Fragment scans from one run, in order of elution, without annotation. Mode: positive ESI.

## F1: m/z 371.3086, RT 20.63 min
89.057 61
134.002 8
177.197 100
221.246 43
239.276 9
265.245 31
283.266 57
309.301 10
327.401 35
353.378 25

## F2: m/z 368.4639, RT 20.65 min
135.136 2
179.208 4
191.186 2
221.199 5
223.265 4
315.367 11
333.412 50
349.777 5
350.426 100
351.430 55

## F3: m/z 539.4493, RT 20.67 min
177.142 42
221.226 26
227.225 26
257.236 62
265.171 23
301.213 47
309.228 18
371.262 100
451.448 35
495.429 32

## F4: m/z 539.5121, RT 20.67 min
133.145 41
177.230 42
221.121 25
227.283 50
257.217 53
265.176 26
301.265 45
371.350 100
451.390 35
495.453 23

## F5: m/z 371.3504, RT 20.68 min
89.117 49
134.140 10
177.132 100
178.186 7
221.199 32
265.246 34
266.154 7
283.237 60
327.304 44
353.203 24

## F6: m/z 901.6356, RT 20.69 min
337.383 30
339.409 31
357.434 88
409.382 14
427.427 100
533.431 75
534.542 11
603.477 57
705.274 18
706.046 14

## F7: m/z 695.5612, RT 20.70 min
265.127 34
309.297 30
353.255 20
369.263 61
413.353 78
414.735 33
415.395 100
563.499 20
607.545 38
651.579 48

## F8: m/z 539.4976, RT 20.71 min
177.203 35
221.236 22
257.279 47
265.292 23
301.245 53
309.269 16
371.274 100
372.350 13
451.491 32
495.406 31

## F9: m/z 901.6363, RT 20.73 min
337.334 32
339.405 46
357.363 100
407.461 30
409.390 22
427.477 90
533.576 92
603.552 59
621.522 12
705.607 13

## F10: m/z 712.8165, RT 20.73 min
265.334 3
309.336 3
369.414 5
413.320 4
415.355 8
693.669 7
695.038 17
695.640 100
696.550 47
697.520 4

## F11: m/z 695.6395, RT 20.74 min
177.202 38
221.118 26
265.297 28
309.247 26
369.322 73
413.271 68
415.321 100
416.290 23
607.549 41
651.574 45

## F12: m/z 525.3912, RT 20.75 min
133.086 42
177.133 42
221.252 21
243.170 48
265.183 30
287.253 47
309.335 17
371.349 100
437.367 38
481.410 29

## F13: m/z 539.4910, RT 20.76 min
133.171 48
221.185 24
227.254 37
257.240 56
265.169 28
301.170 52
371.316 100
372.316 17
451.362 34
495.490 29

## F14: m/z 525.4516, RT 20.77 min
133.104 45
177.149 42
243.266 61
265.105 31
287.194 44
309.335 15
371.311 100
372.394 16
437.333 32
481.503 23

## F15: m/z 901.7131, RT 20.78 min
197.145 10
337.345 33
355.341 12
357.350 100
427.508 87
533.570 99
534.435 7
603.680 57
621.610 9
705.647 28

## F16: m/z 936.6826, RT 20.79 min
233.161 34
899.696 26
900.526 26
901.719 34
910.145 21
916.511 27
917.545 100
918.654 89
919.664 46
934.303 21

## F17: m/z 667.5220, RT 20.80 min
177.185 30
221.194 20
265.304 29
309.191 31
341.370 54
353.269 18
385.262 59
415.353 100
579.512 39
623.565 35

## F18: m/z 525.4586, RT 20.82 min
133.048 45
177.215 43
221.154 26
243.211 57
265.196 30
287.241 51
371.286 100
372.308 17
437.388 41
481.414 29

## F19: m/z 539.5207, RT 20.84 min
133.106 40
177.076 37
221.253 23
227.198 75
257.240 51
265.290 28
301.214 47
371.273 100
451.457 29
495.386 27

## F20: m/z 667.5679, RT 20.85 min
221.175 25
265.282 33
309.111 26
341.333 53
385.261 72
415.349 100
416.390 14
579.444 45
580.517 15
623.536 43

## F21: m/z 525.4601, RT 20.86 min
133.137 45
177.132 35
221.222 23
243.279 52
265.229 26
287.201 47
309.218 17
371.275 100
437.439 39
481.411 25

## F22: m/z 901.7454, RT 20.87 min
197.182 9
339.201 35
356.908 24
409.422 9
427.502 65
533.421 100
534.512 15
551.549 9
603.667 35
705.371 14

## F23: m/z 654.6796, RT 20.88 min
265.251 5
355.336 4
371.322 31
495.496 4
619.512 100
620.476 34
635.486 14
636.675 11
637.574 42
638.511 13

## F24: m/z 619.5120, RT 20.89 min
177.210 12
221.145 5
265.275 9
283.264 8
337.289 6
371.270 100
372.225 11
381.238 6
531.404 6
575.603 8

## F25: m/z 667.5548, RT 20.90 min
177.185 35
221.240 26
265.243 30
309.201 32
341.281 57
385.291 76
415.368 100
579.549 43
580.578 17
623.538 35

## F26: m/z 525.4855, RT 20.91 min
133.145 46
177.226 42
221.213 24
243.297 60
265.251 33
287.178 46
309.236 15
371.309 100
437.434 34
481.438 28

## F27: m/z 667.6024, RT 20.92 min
177.217 34
221.267 22
265.247 29
309.218 23
341.282 53
385.299 69
415.346 100
416.406 18
579.549 40
623.530 34

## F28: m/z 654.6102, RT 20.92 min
265.208 5
311.167 4
371.415 29
495.567 4
619.516 100
620.537 31
635.438 21
636.672 11
637.481 50
638.546 18

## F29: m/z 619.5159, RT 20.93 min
133.125 10
177.177 13
219.198 5
221.164 6
265.209 12
353.245 5
371.364 100
372.448 13
381.463 6
575.484 7

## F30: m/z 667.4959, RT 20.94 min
177.220 31
221.242 26
265.131 28
309.237 22
341.260 52
353.273 17
385.303 68
415.313 100
579.498 38
623.540 42

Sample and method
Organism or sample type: Natrarchaeobius haloalkaliphilus
Instrument: LTQ XL
This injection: setting: hypersaline lake isolate; material: archaeal biomass lipid extract
Title: Lipidome of archaea From Hypersaline Lakes2
Tags: amylolytic natronoarchaea, sulfur-respiring haloarchaea, hypersaline lakes, lipids, archaea
Repository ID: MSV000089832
